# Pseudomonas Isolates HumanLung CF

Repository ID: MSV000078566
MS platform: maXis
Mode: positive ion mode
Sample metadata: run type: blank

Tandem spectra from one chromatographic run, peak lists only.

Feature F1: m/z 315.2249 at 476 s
strong (>30%): 315.2260
medium (5-30%): 152.0495 223.7746 295.7432 306.1705 307.9730 310.1172 313.2090
weak (<5%): 127.8898 149.0246 163.9088 165.0034 175.0110 179.1280 225.0145 229.9630 236.9949 252.8865 257.1856 265.1338 276.9385 293.7211 297.1238 313.0568 313.2747 313.3209

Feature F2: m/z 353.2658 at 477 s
strong (>30%): 353.2653
medium (5-30%): 157.0134 161.1339 166.9876 176.9669 203.9901 217.8820 218.1770 231.0173 254.2711 269.7020 303.3258 304.2170 322.3769 332.3195 333.2051 335.0891 335.7414 338.3451 339.3420 343.1388 348.8196 350.2592 350.4081 351.2134 351.2927

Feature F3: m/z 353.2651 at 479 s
strong (>30%): 353.2654
medium (5-30%): 199.1232 204.1920 227.1207 248.0405 266.9221 308.0256 321.3213 331.1998 333.2778 338.3424 351.2812
weak (<5%): 186.2110 199.9833 216.1147 218.1774 235.0570 235.2859 236.9215 253.9603 287.1937 294.7144 295.1552 295.1893 307.9069 312.7262 313.0957 334.8088

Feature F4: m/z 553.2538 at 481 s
strong (>30%): 553.2570
medium (5-30%): 120.0878 144.0777 171.0643 225.0444 232.1285 255.1475 334.1937 336.8323 342.3615 371.2192 394.7704 416.8736 419.1851 421.1868 424.9027 438.4158 471.9799 498.2052 510.4885 512.8378 518.8617 537.4948 543.1418 550.8432 551.2896 551.3618 551.4411

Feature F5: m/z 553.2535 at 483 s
strong (>30%): 553.2543
medium (5-30%): 135.0004 255.9140 323.1167 420.1841 471.3360 485.2295 504.7996 505.2109 528.0000 529.1411 529.6356 540.4879 551.2868 551.3568
weak (<5%): 221.1394 224.1647 227.1955 271.6956 301.1362 320.9316 347.9583 357.7951 403.1757 425.1979 482.2669 485.3698 549.3497

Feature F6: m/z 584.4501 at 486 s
strong (>30%): 584.4503
medium (5-30%): 151.0788 169.0864 173.0607 181.0939 182.7947 183.1001 210.1166 213.1094 297.1719 303.8907 309.8263 314.3041 343.9535 378.9566 381.8165 391.3185 427.8605 431.1882 441.2989 474.9106 501.7195 518.1093 528.9990 555.7335 581.3553 582.3260 582.4016

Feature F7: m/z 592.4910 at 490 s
strong (>30%): 219.1744 592.4932
medium (5-30%): 122.0823 144.0395 189.9520 219.0820 220.1776 284.2844 291.8622 296.8427 298.3062 305.2084 306.9579 311.2118 330.2625 335.2931 375.3170 388.8549 467.5597 478.8474 526.5311 544.4734 562.6362 573.3994 574.4158 589.4158 590.3472 590.4385

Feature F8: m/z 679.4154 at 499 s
strong (>30%): 679.4155
weak (<5%): 161.0807 254.1567 260.9868 290.3208 357.1628 380.7015 393.0888 393.8613 394.0903 419.9174 436.1977 503.5662 525.1748 543.0486 546.3339 579.0071 615.7824 632.5187 637.3125 638.2989 647.9187 661.4421 676.3250 676.6476 677.4000 677.4745 677.5278

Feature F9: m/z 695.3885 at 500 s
strong (>30%): 695.3902
medium (5-30%): 226.9586 273.1832 361.0049 412.1702 540.1132 563.3724 637.3102 658.9659 659.2855 679.5804 679.9747 683.4710
weak (<5%): 134.9995 277.0941 351.1794 375.1973 393.0839 465.9088 517.9236 526.1838 538.3205 557.0290 640.3443 648.4761 660.3559 666.6906 693.3887

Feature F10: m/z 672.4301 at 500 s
strong (>30%): 672.4317
medium (5-30%): 117.0953 135.1035 166.0862 210.1196 267.1227 295.1207 323.1827 334.0917 367.8684 383.1201 386.2655 415.1707 416.1749 422.2326 455.0552 510.2231 545.2996 545.3463 601.3726 601.4303 617.0027 620.6456 642.4304 661.4331 669.4128 669.9580 670.4578

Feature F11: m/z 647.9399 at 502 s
strong (>30%): 647.9482
medium (5-30%): 133.0874 205.1538 207.1736 219.1200 232.0131 233.1783 247.0166 353.2142 359.2490 397.2323 422.2364 441.3197 479.8053 499.6802 514.9843 553.2743 596.3660 612.3014 634.3915 635.9159 637.0052 637.4421 639.4319 640.4172 640.9937 644.6763 645.4615

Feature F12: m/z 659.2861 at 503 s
strong (>30%): 659.2817
medium (5-30%): 117.9561 161.0958 219.1701 226.9497 233.0720 259.1686 265.9668 271.0726 277.2165 301.1497 317.2209 320.9313 323.1800 339.0338 381.3034 385.4563 412.3154 489.2444 490.2577 506.9427 531.3766 545.3084 553.2568 554.2673 628.4066 636.3784 657.3698

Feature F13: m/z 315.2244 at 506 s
strong (>30%): 315.2267
medium (5-30%): 249.2229 313.2095 313.2692
weak (<5%): 58.0262 187.0588 193.9792 198.1554 205.0854 209.7908 222.1137 242.2676 251.1711 252.8799 257.2587 269.0878 272.0135 275.2093 281.0226 313.3045 313.3594

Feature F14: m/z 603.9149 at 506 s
strong (>30%): 133.0897 144.0751 173.9596 209.0393 243.1541 263.1319 313.3101 333.0231 355.9492 375.1971 396.3964 400.8097 435.2091 459.0922 487.3088 531.9638 535.9039 573.8763 579.8690 594.2979 595.3981 595.9093 596.9054 601.3633 601.4272 601.4690 601.9375 603.9196

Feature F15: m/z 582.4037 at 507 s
strong (>30%): 133.0868 144.0799 169.1101 174.9135 179.1225 221.1362 239.2329 243.1510 265.9603 298.6757 325.2121 326.9079 343.9423 390.2878 391.2318 391.2830 397.2390 409.2506 417.1088 441.2904 461.7605 472.8011 535.9240 574.3832 574.9398 579.4331 579.9744 582.4069

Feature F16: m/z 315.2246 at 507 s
strong (>30%): 315.2254
medium (5-30%): 187.1431 232.8988 257.1246 283.0172 306.7274
weak (<5%): 106.8654 141.9574 199.9773 230.2766 240.9871 242.9772 243.0920 246.9101 278.9882 280.2658 281.9304 294.2324 296.2011 302.7469 307.3723 313.2093

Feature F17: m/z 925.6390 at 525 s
strong (>30%): 922.0102 923.0148
medium (5-30%): 677.9801 789.9866 790.9977 924.0177 925.6375
weak (<5%): 141.1314 411.9522 921.1386

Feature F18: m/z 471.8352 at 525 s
strong (>30%): 143.1073 188.0999 210.1138 216.9256 232.1378 245.8236 265.9710 287.1194 300.7289 322.2339 329.1894 336.9199 342.9912 351.1990 351.7091 377.2119 410.1209 426.8242 427.2148 431.2513 449.9894 452.3942 456.3725 463.3257 468.8253 469.2451 470.2653 470.3214

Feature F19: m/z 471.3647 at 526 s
strong (>30%): 471.3658
medium (5-30%): 134.9994 140.0773 144.0775 177.1154 188.0998 197.9819 209.1170 210.1124 210.9625 221.1392 256.2577 271.9939 283.0375 319.9056 351.1680 351.2003 351.7051 369.8516 376.6554 381.2918 387.7998 428.3008 448.9809 463.3288 469.2339 469.3087 469.3451

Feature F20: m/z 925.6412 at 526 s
strong (>30%): 922.0076 923.0125
medium (5-30%): 677.9584 789.9877 924.0062 925.6342
weak (<5%): 453.9543

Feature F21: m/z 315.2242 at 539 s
strong (>30%): 315.2268
medium (5-30%): 313.2069
weak (<5%): 93.9798 110.9518 112.9580 135.0019 180.1841 185.9830 194.1929 224.9489 225.0056 227.1266 243.1141 246.8543 257.1856 264.9849 273.1702 279.2379 293.9121 296.1917 297.1547 297.2199 299.8670 313.1351 313.3281

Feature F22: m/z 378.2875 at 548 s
strong (>30%): 131.0019 268.2660 341.3011 378.2924
medium (5-30%): 111.1152 111.8547 112.0294 125.1304 139.9167 158.9694 174.1067 236.1532 240.8977 249.2576 250.2701 256.1877 267.2736 300.9738 308.1091 324.2227 324.7747 341.2404 359.0794 359.2378 359.3270 360.2520 361.2469 375.2050

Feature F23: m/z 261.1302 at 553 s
strong (>30%): 261.1305
medium (5-30%): 94.0184 112.9898 199.1351 208.1412 217.1432 218.1553 222.0843 228.1473 259.1158
weak (<5%): 57.0272 131.0036 133.0164 137.1348 152.1600 158.0598 160.0421 187.0618 203.1129 211.0494 216.9843 222.8203 225.1101 226.1534 244.8918 251.0484 259.0815 259.1646

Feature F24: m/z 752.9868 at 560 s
strong (>30%): 750.4997 752.9927
medium (5-30%): 136.0811 158.0947 177.1110 215.1388 217.1540 226.9478 344.9947 347.0934 391.3301 395.3156 399.1145 400.9969 415.2578 421.0597 457.2863 464.2351 574.8491 577.5211 578.5069 617.7884 686.9392 707.8246 716.7990 746.5382 750.0110 751.0107

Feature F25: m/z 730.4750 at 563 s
strong (>30%): 727.9907 728.4679 730.4752
medium (5-30%): 118.0901 135.0040 135.0988 144.0847 226.9485 242.0075 270.9809 286.9742 296.3112 324.9036 337.1461 353.1806 365.1334 366.1873 371.9552 462.8600 526.8959 532.9234 534.5046 593.0035 614.7557 620.5858 678.5380 688.2959 727.4582

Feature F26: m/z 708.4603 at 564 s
strong (>30%): 708.4626
medium (5-30%): 144.0727 381.3074 385.2381 697.4630 697.9684 705.9866 706.4849
weak (<5%): 120.1553 187.0670 210.1165 218.9139 232.1434 271.8954 294.1915 298.1602 320.8707 367.0596 413.3031 420.8924 446.8164 471.3226 540.2284 573.2712 642.9244 643.8025 698.4905 705.3802

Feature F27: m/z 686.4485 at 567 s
strong (>30%): 686.4484
medium (5-30%): 683.4324 683.9691 684.4677
weak (<5%): 133.0934 188.0991 200.0958 216.1586 265.1663 267.1634 325.6827 327.2286 329.9553 333.1884 358.2771 381.3116 399.2741 430.9118 438.7867 548.8744 549.3080 552.9186 570.3221 620.9017 620.9385 644.7932 675.4744 675.9544

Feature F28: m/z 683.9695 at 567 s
strong (>30%): 265.1631 681.4927 681.9953 683.9735
medium (5-30%): 124.0800 127.1462 133.0857 144.0777 177.1147 188.1027 221.1383 281.7038 287.1477 323.2349 327.1890 329.2436 340.9750 356.2576 363.6639 483.3819 485.3393 498.8806 499.3589 533.0067 572.5099 676.4608 676.9589 681.4021

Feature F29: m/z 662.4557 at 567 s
strong (>30%): 144.0774 155.1046 168.1105 184.8857 188.1000 199.1232 221.1343 226.9498 227.2286 232.1316 287.1741 289.1560 312.0368 354.0153 383.2879 410.7902 459.8775 510.3448 527.3076 538.3255 586.5728 598.3898 653.4605 659.3092 659.5590 659.9857 660.3563 662.4481

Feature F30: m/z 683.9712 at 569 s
strong (>30%): 681.4979 683.9719
medium (5-30%): 121.0797 133.0901 177.1105 214.1564 257.9359 262.1776 282.9205 305.1929 339.8956 385.3784 391.1967 460.9446 504.8576 558.1802 620.8837 636.5236 642.4356 672.9886 675.9656 676.0064 676.4662 676.9741 679.3927 681.4232 681.9901 682.4242

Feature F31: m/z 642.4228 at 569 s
strong (>30%): 639.4081 642.4235
medium (5-30%): 144.0744 149.0273 156.1171 158.9644 177.1098 188.0972 217.1015 221.1334 260.9420 265.1597 336.2555 353.2145 355.1766 358.9212 359.2832 391.0629 395.2210 409.4925 437.2499 452.3010 489.3977 555.5602 625.6423 638.4728 639.9431 640.4142

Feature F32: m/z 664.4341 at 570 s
strong (>30%): 661.9571 664.4365
medium (5-30%): 653.9548 662.4621
weak (<5%): 102.0725 210.1139 239.1316 243.1513 336.2556 356.2913 419.2250 455.3250 469.3813 485.4006 522.0027 527.3110 527.8468 611.5933 620.4377 621.4194 641.4528 641.9467 644.6113 662.1777 662.3679 662.5976 662.6859 662.8990

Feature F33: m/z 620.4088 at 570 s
strong (>30%): 620.4112
medium (5-30%): 166.0966 184.9100 211.0638 232.1376 265.9606 287.1868 427.2971 468.8857 486.8571 537.3102 554.3688 573.2527 592.4761 609.4228 609.9247 617.3639 617.9257 618.4338
weak (<5%): 177.1099 281.0996 314.9926 351.2168 360.8766 481.2669 553.0074

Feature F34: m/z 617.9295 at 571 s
strong (>30%): 79.9882 133.0880 151.0575 177.0914 193.1186 213.0747 221.1424 287.1534 287.9662 331.1164 332.8238 342.6966 418.7810 436.8715 448.3449 449.1664 455.4889 537.9930 545.2429 554.3932 554.7962 607.4587 610.2114 615.3497 615.9459 616.0150 616.2722 617.9311

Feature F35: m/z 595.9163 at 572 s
strong (>30%): 141.1622 200.9523 258.1405 276.0981 358.7668 377.2352 378.2444 425.8752 453.9529 458.8028 460.9319 461.2652 462.2614 478.1467 479.2437 483.1981 502.3395 574.3156 580.3680 581.4614 584.9246 585.9560 587.4118 587.9034 588.9218 593.4451 593.5760 595.9139

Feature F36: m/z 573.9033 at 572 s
strong (>30%): 107.9853 117.0912 135.1175 141.0676 158.9666 200.1126 221.1394 223.1292 254.1473 276.1610 295.6988 344.9582 349.1727 358.2695 371.8865 409.9114 499.3783 504.5225 515.2015 536.1025 539.9978 540.8489 570.3067 571.4249 571.8625 571.9387 571.9862 573.8979

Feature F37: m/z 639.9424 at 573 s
strong (>30%): 639.9437
medium (5-30%): 99.1191 133.0874 177.1133 244.8573 276.1640 320.1762 380.2939 385.3633 429.2732 460.5515 488.3328 507.9288 529.3900 564.3076 605.3644 609.4273 610.3927 612.5526 629.4650 631.4433 631.9199 633.3246 637.4737 637.9694

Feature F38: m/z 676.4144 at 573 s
strong (>30%): 642.4224 642.9229
medium (5-30%): 128.9495 200.9518 226.9465 247.2136 311.2567 324.1581 332.9506 385.6908 465.2003 474.9365 542.9257 588.0236 604.3075 620.0457 620.8882 622.4758 641.6008 642.3394 642.7782 643.4250 643.9197 653.4160 653.5373 673.4147 674.3433 674.5376

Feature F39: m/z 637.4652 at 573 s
strong (>30%): 97.1010 111.0711 117.0955 133.0852 176.1102 177.1124 221.1392 243.1449 329.2421 358.2767 385.2277 405.7563 421.2510 430.9059 434.7776 472.0833 499.3868 502.8119 569.3126 587.4540 628.9526 631.9265 634.1324 634.4409 635.1550 635.3893 635.4245 637.4647

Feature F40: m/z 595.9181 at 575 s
strong (>30%): 133.0874 585.4354 587.9011 593.3665 595.9136
medium (5-30%): 165.1976 173.0789 177.1064 236.9671 318.1606 320.1690 333.1865 341.3495 413.2897 449.0609 459.2286 462.2481 481.2489 516.3533 531.3490 548.3331 555.9678 565.3809 569.3091 585.9203 588.4243 593.9363 594.3270

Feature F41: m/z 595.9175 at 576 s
strong (>30%): 461.2589 471.2362 472.8010 525.2902 569.3096 587.3978 587.9100 595.9202
medium (5-30%): 133.0920 167.0851 173.0947 177.1097 188.0970 347.7720 408.7271 413.9047 422.3386 424.2995 439.1654 494.5386 495.2955 563.4097 575.1258 585.9601 588.4020 593.8904 593.9305 594.3900

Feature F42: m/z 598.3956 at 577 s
strong (>30%): 598.3973
medium (5-30%): 587.4071 595.3766 595.9185 596.4185
weak (<5%): 117.0897 133.0861 144.0763 145.0799 175.1003 188.1002 224.9933 232.1323 233.1357 243.1478 265.1594 298.1708 314.7450 329.2438 375.1931 393.3242 402.2968 457.3076 461.3372 473.2856 587.9011 588.3940 595.3061

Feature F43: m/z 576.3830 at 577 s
strong (>30%): 576.3821
medium (5-30%): 177.1120 439.7478 573.9076 574.4048
weak (<5%): 166.0938 185.0207 214.8701 216.9224 232.1342 243.7594 259.9142 276.1529 283.2583 337.1971 358.2728 423.2590 427.3089 439.2863 439.6575 565.9044 566.3957 566.9019 567.2937 569.3238 573.1996 573.3771 574.3257

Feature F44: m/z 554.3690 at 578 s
strong (>30%): 554.3705
medium (5-30%): 133.0872 142.9405 147.1265 166.0964 177.1070 188.1019 221.1362 246.0761 298.1566 371.8400 488.3326 501.9866 520.9388 521.3612 543.3802 543.8824 550.6323 551.3546 551.8376 551.8870 552.3570 552.3940
weak (<5%): 178.1147 243.1541 254.2993 417.7379 444.9845

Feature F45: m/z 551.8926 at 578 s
strong (>30%): 102.0664 117.0846 133.0851 172.1744 177.1203 214.1591 232.1373 254.1407 276.1672 292.8348 298.1669 358.2690 402.2968 417.2225 417.7388 426.7497 428.7785 437.2286 482.2729 535.5676 543.8802 544.3566 547.3270 548.8362 550.3698
medium (5-30%): 245.0597 266.1712 380.2860

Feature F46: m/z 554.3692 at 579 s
strong (>30%): 554.3678
medium (5-30%): 133.0860 199.1313 417.2469 543.3773 543.8776 551.3483 551.8975 552.3560 552.3898
weak (<5%): 97.1010 103.0719 155.1044 183.2092 210.1194 361.1409 423.8939 450.7406 486.5712 488.8253 511.3817 515.3230 520.2898 521.3557 522.3613 530.4918 534.2792 547.7881

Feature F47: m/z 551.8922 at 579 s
strong (>30%): 80.0825 120.9899 169.2007 252.1685 265.1630 276.1475 356.3060 383.6654 417.2380 418.7399 423.6686 528.9760 543.8780 549.3616 551.8968
medium (5-30%): 168.0510 217.1189 221.1357 254.1408 287.6892 373.1035 401.1922 406.6987 527.9818 532.3723 541.3343 541.3961 543.4288

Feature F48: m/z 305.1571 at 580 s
strong (>30%): 305.1567
medium (5-30%): 177.9846 238.9007 242.2429 286.2736 287.2776 295.7704 302.1243 303.1370 303.2181
weak (<5%): 303.1002

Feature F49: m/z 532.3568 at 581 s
strong (>30%): 532.3586
medium (5-30%): 395.2235 521.3607 521.8707 529.3153 529.3933 529.8766 530.3846
weak (<5%): 89.0673 133.0854 177.1125 188.1027 210.1225 221.1397 254.1442 292.7398 298.1845 314.7383 320.6893 338.9169 363.1631 366.3056 366.7513 467.2671 481.2597 487.3137 528.8118 529.6585

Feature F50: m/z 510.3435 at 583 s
strong (>30%): 510.3466
medium (5-30%): 166.1299 188.0973 226.9468 232.1310 241.2192 253.2885 254.1506 276.1551 336.7447 341.3426 349.1839 367.8038 373.2154 373.7229 382.2991 417.2312 467.2586 485.7997 499.3476 499.8497 500.3639 507.2749 507.3257 507.8653 508.2747 508.3278 508.3626

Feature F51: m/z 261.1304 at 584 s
strong (>30%): 261.1317
medium (5-30%): 140.0014 152.1549 259.1121
weak (<5%): 118.9674 123.8739 131.0023 147.0687 156.0773 156.9311 171.0329 188.0917 196.0772 214.2087 235.0781 238.1172 242.1531 243.0549 257.7533 259.1547 259.1868
